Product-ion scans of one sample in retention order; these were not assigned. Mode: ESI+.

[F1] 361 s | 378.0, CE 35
310.0 (100)

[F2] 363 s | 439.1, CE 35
277.1 (100), 278.2 (3), 347.1 (2)

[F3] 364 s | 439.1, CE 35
277.1 (100), 278.2 (3), 347.1 (3)

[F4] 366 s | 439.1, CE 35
277.1 (100), 278.1 (2), 347.2 (3)

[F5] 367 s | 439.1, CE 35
277.1 (100), 278.2 (2), 347.1 (3)

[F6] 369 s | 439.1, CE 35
277.1 (100), 278.1 (3), 347.1 (2)

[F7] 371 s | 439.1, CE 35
277.1 (100), 278.1 (3), 347.1 (3)

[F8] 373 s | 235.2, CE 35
86.1 (100)

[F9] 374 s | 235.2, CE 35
86.1 (100)

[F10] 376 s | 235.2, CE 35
86.1 (100)

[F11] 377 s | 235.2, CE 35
86.1 (100)

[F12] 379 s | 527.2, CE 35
347.2 (1), 365.2 (100)

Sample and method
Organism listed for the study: Jatropha curcas
Acquired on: LTQ-FT (Thermo Fisher Scientific)
This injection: isolate: KDRI2022_MSR1_SSP003; organism: Jatropha curcas; tissue: leaf
Project: Jatropha curcas leaf metabolite analysis
Repository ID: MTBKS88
